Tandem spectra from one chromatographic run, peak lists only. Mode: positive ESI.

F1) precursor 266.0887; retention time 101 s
moz: [266.0852, 248.0943, 248.0533, 234.0613, 220.0821, 194.0489, 192.0511, 190.1431, 188.0561, 182.0489, 146.1171, 136.0612, 132.1012, 88.0764]
int: [999, 16, 15, 150, 337, 58, 82, 38, 293, 14, 46, 183, 12, 43]

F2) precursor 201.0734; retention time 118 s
moz: [201.0734, 184.0964, 183.0800, 183.0103, 177.0694, 173.1322, 173.0955, 173.0592, 159.1173, 159.0801, 145.1007, 135.1166, 127.0943, 126.0909]
int: [999, 5, 7, 11, 15, 8, 12, 6, 7, 9, 9, 5, 6, 6]

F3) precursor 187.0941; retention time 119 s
moz: [187.0935, 169.1329, 145.1329, 128.1064, 86.0959]
int: [999, 11, 235, 125, 55]

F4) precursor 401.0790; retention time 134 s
moz: [401.0778, 322.1245, 321.1212, 277.0952, 233.0691]
int: [999, 109, 913, 66, 21]

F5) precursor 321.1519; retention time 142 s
moz: [321.1503, 304.1443, 303.1405]
int: [999, 85, 763]

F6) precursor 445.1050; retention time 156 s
moz: [445.1035, 365.1471, 339.1769, 321.1198, 305.1446, 295.1501, 277.0948, 167.1035, 165.0876, 163.1235, 163.0714, 151.0723]
int: [999, 676, 33, 30, 15, 38, 21, 35, 45, 16, 14, 50]

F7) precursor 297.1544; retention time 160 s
moz: [279.1336, 265.1195, 253.0970, 251.1375, 101.0597]
int: [954, 580, 486, 999, 573]

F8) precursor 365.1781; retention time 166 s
moz: [365.1748, 347.1660, 347.1319]
int: [999, 338, 11]

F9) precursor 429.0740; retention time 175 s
moz: [429.0724, 349.1158, 335.1002, 251.0796, 233.0687, 102.1271]
int: [959, 281, 999, 110, 122, 44]

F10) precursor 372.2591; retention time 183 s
moz: [372.2132, 372.1848, 372.1430, 372.1021]
int: [138, 855, 999, 202]

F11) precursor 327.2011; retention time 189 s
moz: [208.0293, 174.1808, 115.0751]
int: [999, 843, 933]

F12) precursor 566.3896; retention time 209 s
moz: [153.1461, 152.1427, 136.1195, 135.1162]
int: [151, 999, 36, 237]

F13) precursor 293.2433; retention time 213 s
moz: [160.1321]
int: [999]

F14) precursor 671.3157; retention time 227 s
moz: [504.0898, 453.2169, 243.1670, 213.2037, 213.1206, 212.1999, 212.1173, 195.1719, 177.1622, 169.0744, 133.0846, 102.0035, 101.0584, 89.0587]
int: [41, 37, 64, 570, 188, 999, 192, 75, 63, 89, 78, 47, 45, 118]

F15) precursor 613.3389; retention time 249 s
moz: [613.3373]
int: [999]

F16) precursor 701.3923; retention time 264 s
moz: [701.3897]
int: [999]

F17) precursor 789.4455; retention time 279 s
moz: [789.4412, 421.2076]
int: [999, 7]

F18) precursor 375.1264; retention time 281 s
moz: [375.1960, 375.1606, 375.1236, 374.2324, 374.1992]
int: [144, 999, 496, 17, 25]

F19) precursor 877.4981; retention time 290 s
moz: [877.7059, 877.6353, 877.4932]
int: [38, 52, 999]

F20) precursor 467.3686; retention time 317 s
moz: [334.2563, 276.2157, 218.1739, 160.1330]
int: [270, 967, 999, 343]

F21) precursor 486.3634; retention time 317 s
moz: [468.2368, 454.1908, 410.2121, 361.1735, 353.1742, 352.1750, 228.1708, 185.0247, 160.1318, 133.0853, 131.0692, 117.0536, 115.0744, 69.9280]
int: [423, 622, 552, 999, 840, 387, 378, 416, 938, 675, 891, 822, 879, 381]

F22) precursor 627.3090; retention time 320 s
moz: [627.3065, 626.3043]
int: [999, 733]

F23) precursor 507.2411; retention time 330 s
moz: [507.2357, 479.2078]
int: [999, 16]

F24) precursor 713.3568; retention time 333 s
moz: [713.3533]
int: [999]

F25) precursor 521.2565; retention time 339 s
moz: [521.3222, 521.2518, 521.1794, 520.1686]
int: [59, 999, 224, 39]

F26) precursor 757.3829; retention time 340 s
moz: [757.3738]
int: [999]

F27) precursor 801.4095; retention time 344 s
moz: [801.4021]
int: [999]

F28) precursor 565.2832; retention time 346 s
moz: [565.2790, 565.2051, 564.1949]
int: [999, 151, 56]

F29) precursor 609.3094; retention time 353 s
moz: [609.3067, 609.2327, 608.2213]
int: [999, 101, 45]

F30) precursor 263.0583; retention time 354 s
moz: [263.0593, 245.0468, 245.0259, 210.0795]
int: [999, 323, 7, 9]

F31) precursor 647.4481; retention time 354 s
moz: [647.4451, 571.3905, 513.3497, 471.3414, 468.3181, 455.3085, 453.2939, 413.2986, 410.2766, 395.2521, 352.2342, 337.2121, 321.2169, 263.1742]
int: [999, 165, 247, 86, 193, 105, 77, 135, 395, 203, 340, 116, 164, 209]

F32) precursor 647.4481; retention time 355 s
moz: [647.4447, 571.3923, 513.3516, 468.3167, 455.3084, 453.2938, 413.2986, 410.2759, 395.2516, 355.2592, 352.2343, 337.2110, 321.2159, 263.1744]
int: [999, 182, 291, 177, 126, 84, 106, 443, 221, 85, 461, 168, 151, 271]

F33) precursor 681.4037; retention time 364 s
moz: [681.4008]
int: [999]

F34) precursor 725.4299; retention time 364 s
moz: [725.4268]
int: [999]

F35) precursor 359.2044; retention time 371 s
moz: [359.2013, 99.0437]
int: [999, 12]

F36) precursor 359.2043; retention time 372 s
moz: [359.2014, 99.0437]
int: [999, 12]

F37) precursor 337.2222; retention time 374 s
moz: [305.1919, 115.0746, 101.0595]
int: [685, 999, 581]

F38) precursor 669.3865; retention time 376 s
moz: [669.3874, 532.2593, 506.2310, 382.9129, 354.7036, 216.8920, 182.1175, 173.0212, 155.0351, 134.8967, 130.0772, 103.8896, 68.9688, 66.0840]
int: [999, 63, 54, 60, 61, 52, 95, 57, 60, 57, 65, 52, 58, 55]

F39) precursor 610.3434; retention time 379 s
moz: [431.6674, 415.9631, 302.2279, 293.1837, 292.1808, 275.1749, 237.1113, 179.0699, 168.1012, 125.8790, 104.8900, 72.8825, 67.9673]
int: [189, 185, 312, 523, 185, 207, 200, 199, 999, 223, 173, 182, 173]

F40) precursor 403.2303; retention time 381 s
moz: [403.2344, 403.1852]
int: [999, 816]

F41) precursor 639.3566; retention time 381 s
moz: [639.3529, 463.2470]
int: [999, 10]

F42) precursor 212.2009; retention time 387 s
moz: [212.2002, 155.1425]
int: [999, 17]

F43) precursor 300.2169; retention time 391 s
moz: [99.0436]
int: [999]

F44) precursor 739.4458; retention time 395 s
moz: [739.4418, 675.5052, 612.8910, 492.7071, 375.2450, 334.6712, 328.1743, 314.7606, 263.0732, 243.2739, 210.8145, 119.0246, 78.0025, 52.9405]
int: [999, 21, 22, 28, 29, 24, 22, 22, 21, 26, 21, 21, 21, 20]

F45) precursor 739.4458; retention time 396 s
moz: [739.4423]
int: [999]

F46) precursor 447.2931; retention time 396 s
moz: [447.2914, 446.2809]
int: [999, 115]

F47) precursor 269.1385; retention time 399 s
moz: [249.0328, 237.1053, 209.1118]
int: [364, 999, 313]

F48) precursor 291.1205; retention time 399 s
moz: [291.1198, 207.1123, 190.0857, 119.0851]
int: [999, 23, 17, 6]

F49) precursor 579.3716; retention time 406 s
moz: [579.3699, 578.3586]
int: [999, 131]

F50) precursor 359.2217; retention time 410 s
moz: [359.2369, 359.2014, 359.0845, 358.2982, 358.2335]
int: [101, 999, 50, 5, 13]

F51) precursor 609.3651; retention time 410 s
moz: [484.2788, 359.1953]
int: [999, 276]

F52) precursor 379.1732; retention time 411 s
moz: [347.1382, 343.1805, 342.1570, 341.1755, 324.1490, 296.0757, 282.1003, 258.1021, 208.0937, 207.0914, 192.0805]
int: [132, 87, 58, 999, 116, 124, 83, 356, 72, 833, 230]

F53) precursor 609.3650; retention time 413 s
moz: [609.3604, 484.2791, 359.1955]
int: [298, 999, 261]

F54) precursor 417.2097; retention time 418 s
moz: [130.0858]
int: [999]

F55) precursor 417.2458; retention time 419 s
moz: [417.2426, 130.0858]
int: [999, 8]

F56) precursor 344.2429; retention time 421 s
moz: [344.2468, 285.1688, 159.0647, 158.1161, 127.1111, 109.1006, 99.0434, 67.0539]
int: [999, 167, 58, 32, 393, 505, 473, 33]

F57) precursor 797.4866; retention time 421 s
moz: [797.4838]
int: [999]

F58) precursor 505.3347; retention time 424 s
moz: [505.3336, 505.2637]
int: [999, 111]

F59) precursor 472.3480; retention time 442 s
moz: [472.3515, 455.9944, 454.3479, 454.3015, 397.8945, 384.0515, 365.8657, 282.8331, 273.2200, 133.0846, 115.0743, 89.0593, 85.1002]
int: [999, 45, 73, 33, 100, 33, 55, 43, 33, 68, 58, 110, 45]

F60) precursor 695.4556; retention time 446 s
moz: [695.4524]
int: [999]

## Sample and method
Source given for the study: environmental samples
Mass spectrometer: LTQ Orbitrap Elite
Study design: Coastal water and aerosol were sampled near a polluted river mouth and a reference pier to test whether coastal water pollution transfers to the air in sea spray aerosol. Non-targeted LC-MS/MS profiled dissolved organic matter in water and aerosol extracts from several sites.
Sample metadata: site: Tijuana River; setting: river water (Tijuana River); extract: PPL solid-phase extraction; material: seawater or river water; latitude and longitude as deposited: 32.55 N, 117.08 W; method: LC-MS/MS positive mode, LTQ Orbitrap Elite
Dataset: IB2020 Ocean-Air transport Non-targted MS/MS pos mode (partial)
